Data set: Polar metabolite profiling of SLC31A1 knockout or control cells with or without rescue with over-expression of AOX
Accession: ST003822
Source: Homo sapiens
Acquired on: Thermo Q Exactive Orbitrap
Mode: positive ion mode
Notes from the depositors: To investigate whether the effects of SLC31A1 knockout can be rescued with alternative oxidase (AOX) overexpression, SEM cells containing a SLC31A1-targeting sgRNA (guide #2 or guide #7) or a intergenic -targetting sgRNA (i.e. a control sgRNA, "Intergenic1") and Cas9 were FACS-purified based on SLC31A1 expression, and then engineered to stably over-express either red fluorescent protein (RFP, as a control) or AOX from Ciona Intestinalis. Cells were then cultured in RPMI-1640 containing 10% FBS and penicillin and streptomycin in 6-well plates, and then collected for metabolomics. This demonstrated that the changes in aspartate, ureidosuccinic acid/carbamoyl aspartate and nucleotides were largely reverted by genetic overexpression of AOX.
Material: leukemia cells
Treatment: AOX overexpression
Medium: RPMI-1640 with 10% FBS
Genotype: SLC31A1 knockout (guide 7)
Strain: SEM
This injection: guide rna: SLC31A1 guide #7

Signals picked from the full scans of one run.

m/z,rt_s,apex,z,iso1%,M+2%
210.134,245,4.2e4,-,-,-
445.108,246,2.3e5,-,-,-
286.092,246,1.5e5,-,-,-
217.082,246,3.8e4,-,-,-
185.165,246,3.7e4,-,-,-
217.107,246,3.6e4,-,-,-
271.045,247,7.0e4,-,-,-
252.098,247,7.0e4,-,-,-
256.969,247,6.9e4,-,-,-
306.081,247,6.5e4,-,-,-
166.105,247,6.0e4,-,-,-
246.097,247,5.3e4,-,-,-
216.106,247,4.3e4,-,-,-
272.077,247,4.0e4,-,-,-
299.123,247,3.9e4,-,-,-
221.056,247,3.4e4,-,-,-
72.044,247,2.9e4,-,-,-
417.996,249,7.2e4,-,-,-
207.124,249,5.1e4,-,-,-
315.051,249,4.4e4,-,-,-
210.043,250,1.5e5,-,-,-
205.064,250,7.4e4,-,-,-
347.107,250,6.4e4,-,-,-
312.118,250,5.6e4,-,-,-
403.004,250,5.5e4,-,-,-
200.103,250,5.0e4,-,-,-
285.094,250,4.8e4,-,-,-
211.169,250,4.3e4,-,-,-
150.027,250,4.2e4,-,-,-
215.102,252,3.7e5,-,-,-
184.108,252,2.0e5,-,-,-
128.034,252,8.1e4,-,-,-
341.043,252,6.5e4,-,-,-
168.089,252,6.0e4,-,-,-
198.149,252,5.4e4,-,-,-
179.064,252,4.5e4,-,-,-
277.200,252,3.0e4,-,-,-
185.100,253,5.9e4,-,-,-
158.045,253,4.8e4,-,-,-
355.063,253,4.7e4,-,-,-
90.218,253,4.3e4,-,-,-
174.095,253,4.0e4,-,-,-
198.185,253,3.6e4,-,-,-
193.143,253,3.6e4,-,-,-
118.088,253,3.4e4,-,-,-
576.003,255,9.6e4,1,34,-
218.139,255,6.0e4,-,-,-
245.065,255,4.4e4,-,-,-
90.091,255,4.4e4,-,-,-
136.087,255,3.8e4,-,-,-
164.067,255,2.9e4,-,-,-
270.103,255,2.9e4,-,-,-
174.057,256,7.1e4,-,-,-
188.055,256,4.1e4,-,-,-
199.108,256,4.0e4,-,-,-
371.314,258,4.0e4,-,-,-
256.964,258,3.0e4,-,-,-
144.175,258,2.9e4,-,-,-
904.585,259,5.4e4,-,-,-
330.118,259,4.7e4,-,-,-
791.556,259,4.6e4,-,-,-
830.902,259,3.6e4,-,-,-
256.082,259,3.6e4,-,-,-
168.123,259,3.5e4,-,-,-
110.060,259,3.2e4,-,-,-
129.104,261,2.1e5,-,-,-
241.155,261,1.7e5,-,-,-
222.097,261,6.4e4,-,-,-
770.559,261,4.8e4,-,-,-
295.210,261,3.9e4,-,-,-
724.523,262,6.2e4,-,-,-
809.583,262,5.6e4,-,-,-
326.134,262,3.6e4,-,-,-
212.103,264,4.1e5,1,10,-
753.554,264,6.9e4,-,-,-
414.230,264,6.8e4,-,-,-
394.287,264,6.1e4,-,-,-
187.054,264,5.0e4,-,-,-
766.530,264,4.7e4,-,-,-
813.614,264,4.6e4,-,-,-
216.123,264,3.8e4,-,-,-
834.596,264,3.8e4,-,-,-
783.565,264,3.5e4,-,-,-
745.554,264,3.2e4,-,-,-
311.185,264,3.0e4,-,-,-
442.036,265,1.4e5,-,-,-
185.101,265,8.4e4,-,-,-
940.002,265,7.2e4,-,-,-
413.776,265,6.1e4,-,-,-
126.074,265,4.4e4,-,-,-
164.118,265,4.2e4,-,-,-
233.113,265,4.0e4,-,-,-
84.508,265,3.5e4,-,-,-
413.951,265,3.3e4,-,-,-
230.113,267,1.5e5,-,-,-
158.118,267,1.5e5,-,-,-
706.532,267,5.8e4,-,-,-
785.582,267,4.2e4,-,-,-
205.071,267,3.3e4,-,-,-
203.062,267,3.1e4,-,-,-
